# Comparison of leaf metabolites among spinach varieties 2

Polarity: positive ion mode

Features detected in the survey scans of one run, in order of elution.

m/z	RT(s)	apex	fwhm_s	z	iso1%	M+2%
690.994	2455	4.8e4	18	-	-	-
614.219	2455	4.6e4	18	-	-	-
690.978	2458	5.7e4	17	-	-	-
614.206	2458	5.1e4	13	-	-	-
552.794	2460	4.8e4	13	-	-	-
515.322	2464	6.3e5	11	1	27	4
532.349	2464	3.3e5	13	1	29	5
1029.634	2464	1.3e5	9	1	43	-
1046.662	2464	1.3e5	11	1	52	23
353.269	2464	1.1e5	9	1	22	-
1123.593	2464	4.9e4	13	1	66	24
497.312	2466	7.6e4	15	1	30	-
691.010	2470	5.3e4	17	-	-	-
614.229	2470	5.1e4	15	-	-	-
614.236	2473	4.6e4	11	-	-	-
235.181	2482	1.7e5	9	-	-	-
541.282	2488	6.3e4	39	-	-	-
583.415	2499	6.6e5	12	1	40	9
614.218	2510	4.6e4	20	-	-	-
520.340	2517	1.6e5	13	1	26	-
614.204	2522	4.6e4	22	-	-	-
541.282	2532	6.3e4	36	-	-	-
690.980	2549	4.8e4	35	-	-	-
454.293	2550	8.3e5	14	1	19	2
907.578	2550	8.6e4	11	1	45	-
235.181	2552	1.7e5	32	1	16	-
235.181	2560	1.7e5	29	-	-	-
520.340	2576	4.0e5	18	1	31	3
235.181	2579	1.5e5	6	-	-	-
690.986	2584	4.8e4	26	-	-	-
235.181	2605	1.8e5	36	-	-	-
614.231	2605	5.0e4	18	-	-	-
691.012	2605	5.0e4	9	-	-	-
235.181	2617	1.8e5	40	-	-	-
690.985	2624	5.4e4	17	-	-	-
614.210	2624	5.3e4	24	-	-	-
480.309	2628	9.8e4	19	1	24	-
541.282	2638	6.8e4	135	-	-	-
235.181	2658	1.6e5	24	1	18	-
690.970	2664	5.0e4	12	-	-	-
614.198	2664	4.7e4	12	-	-	-
235.181	2667	1.7e5	10	1	17	-
1118.720	2669	1.3e5	250	-	-	-
955.617	2669	1.2e5	112	-	-	-
690.987	2669	5.2e4	43	-	-	-
614.218	2672	4.6e4	38	-	-	-
954.613	2676	2.2e5	113	-	-	-
775.535	2681	4.5e5	73	-	-	-
777.542	2681	6.3e4	75	1	16	-
690.997	2681	4.6e4	5	-	-	-
1119.723	2683	8.3e4	198	-	-	-
939.594	2683	4.9e4	75	-	-	-
613.483	2685	9.5e5	67	1	41	-
937.587	2685	2.5e5	75	-	-	-
654.510	2685	6.1e4	62	-	-	-
776.539	2690	2.3e5	69	-	-	-
235.181	2690	1.7e5	34	-	-	-
938.591	2690	1.4e5	69	-	-	-
615.490	2694	8.0e4	62	1	17	-
614.208	2694	6.3e4	24	-	-	-
552.789	2694	5.3e4	25	-	-	-
789.686	2694	4.7e4	57	-	-	-
1103.700	2696	5.0e4	101	-	-	-
691.000	2717	5.1e4	5	-	-	-
614.225	2717	5.0e4	7	-	-	-
552.804	2717	4.6e4	7	-	-	-
1279.203	2719	4.8e4	96	-	-	-
235.181	2724	1.7e5	23	1	16	-
541.282	2743	4.9e4	19	-	-	-
614.183	2743	4.8e4	10	-	-	-
541.281	2750	4.7e4	29	-	-	-
601.426	2753	2.1e5	37	1	42	8
235.181	2770	1.6e5	27	1	17	-
235.181	2793	1.6e5	9	-	-	-
235.181	2800	1.7e5	9	-	-	-
541.282	2805	4.6e4	36	-	-	-
235.181	2818	1.7e5	21	1	17	-
614.233	2825	4.6e4	39	-	-	-
614.216	2828	5.0e4	7	-	-	-
690.990	2828	4.8e4	11	-	-	-
764.530	2835	4.4e5	67	1	52	-
1355.775	2837	8.4e4	56	1	93	45
747.504	2839	4.5e5	49	1	43	-
235.181	2839	1.7e5	32	1	17	-
1493.996	2839	1.0e5	38	1	87	-
691.004	2839	5.0e4	55	-	-	-
601.426	2841	7.5e4	43	1	41	-
626.479	2841	6.3e4	40	-	-	-
1184.161	2841	5.7e4	72	-	-	-
585.452	2848	8.5e5	44	1	38	7
778.546	2848	6.9e4	42	1	49	-
766.537	2848	5.2e4	69	-	-	-
1183.660	2848	4.7e4	69	1	95	-
817.557	2851	5.6e4	53	-	-	-
690.986	2853	5.0e4	21	-	-	-
614.213	2853	4.7e4	30	-	-	-
235.181	2858	1.7e5	19	-	-	-
690.998	2862	4.8e4	16	-	-	-
235.181	2874	1.8e5	26	-	-	-
541.282	2885	4.8e4	16	-	-	-
235.181	2895	1.8e5	30	1	15	-
496.340	2920	9.6e4	58	-	-	-
235.181	2922	1.5e5	7	-	-	-
541.282	2927	4.7e4	115	-	-	-
235.181	2979	1.8e5	14	-	-	-
235.181	3000	1.7e5	14	-	-	-
614.226	3007	4.7e4	35	-	-	-
235.181	3010	2.2e5	15	-	-	-
377.042	3013	6.7e4	1609	-	-	-
1124.680	3018	1.6e5	330	-	-	-
1139.651	3018	9.8e4	244	1	61	-
811.918	3018	6.3e4	279	-	-	-
619.437	3020	5.1e4	10	1	40	-
235.181	3039	1.8e5	14	-	-	-
607.292	3043	1.1e6	25	1	35	6
619.437	3052	9.1e4	9	1	38	-
235.181	3057	2.0e5	17	-	-	-
235.181	3070	1.8e5	13	-	-	-
792.562	3080	8.7e4	24	1	56	16
1125.683	3100	6.2e4	325	-	-	-
235.181	3115	2.3e5	52	-	-	-
1088.634	3115	5.8e4	26	-	-	-
235.181	3132	2.4e5	32	-	-	-
691.006	3145	4.6e4	14	-	-	-
792.562	3149	6.1e4	19	1	50	-
1123.676	3156	2.4e5	325	-	-	-
811.918	3165	5.4e4	84	-	-	-
235.181	3170	2.4e5	28	1	17	-
235.181	3173	2.3e5	12	1	18	-
766.546	3178	8.5e4	22	1	41	14
599.410	3186	4.2e5	19	1	40	9
617.421	3186	1.9e5	18	1	41	10
235.181	3193	2.2e5	14	1	19	-
601.426	3201	1.3e5	16	1	45	9
583.415	3206	6.2e4	45	1	45	12
615.405	3206	6.0e4	17	1	47	-
235.181	3214	2.3e5	24	1	18	-
792.562	3228	1.2e5	35	-	-	-
775.535	3236	7.8e4	27	1	49	-
613.483	3238	2.7e5	23	1	41	-
1383.805	3238	6.0e4	32	1	87	-
859.603	3241	4.7e4	23	1	55	-
797.517	3243	5.3e4	35	1	48	-
845.589	3243	4.7e4	28	-	-	-
806.578	3244	5.3e4	31	1	50	-
793.565	3248	6.1e4	35	1	31	-
235.181	3253	2.4e5	19	-	-	-
690.999	3260	5.4e4	10	-	-	-
614.225	3260	4.8e4	12	-	-	-
764.538	3267	5.4e4	63	1	57	-
747.504	3267	4.7e4	28	-	-	-
585.452	3270	1.2e5	28	1	39	-
1132.737	3270	5.3e4	84	-	-	-
926.582	3277	9.7e4	39	1	51	15
235.181	3286	2.5e5	37	1	17	-
282.280	3286	9.9e4	15	1	23	-
897.627	3297	7.6e4	194	1	59	-
614.215	3302	6.9e4	12	-	-	-
789.697	3302	5.7e4	12	-	-	-
552.794	3302	5.5e4	14	-	-	-
394.856	3302	4.6e4	12	-	-	-
810.414	3304	2.4e6	14	2	85	-
609.281	3304	1.7e6	10	1	33	6
376.039	3304	1.1e6	14	1	15	99
540.613	3304	9.7e5	10	3	76	-
235.181	3304	3.3e5	10	1	16	-
380.033	3304	3.0e5	14	1	20	11
1101.696	3304	2.9e5	12	1	66	23
405.207	3304	7.7e4	14	2	27	-
405.458	3306	6.4e4	12	-	-	-
1360.756	3306	6.0e4	10	2	183	-
235.181	3307	3.0e5	22	1	17	-
541.614	3307	7.1e4	12	-	-	-
690.998	3307	6.2e4	14	-	-	-
1381.946	3307	4.6e4	34	-	-	-
691.021	3309	6.8e4	10	-	-	-
614.243	3309	6.8e4	10	-	-	-
789.732	3309	5.3e4	12	-	-	-
394.873	3309	4.8e4	12	-	-	-
235.181	3316	2.1e5	19	-	-	-
552.803	3318	4.9e4	10	-	-	-
690.987	3320	4.6e4	16	-	-	-
235.180	3321	1.2e5	5	-	-	-
235.181	3359	1.7e5	19	1	14	-
540.613	3359	1.1e5	7	-	-	-
235.181	3379	1.1e5	44	-	-	-
235.181	3391	8.1e4	7	-	-	-
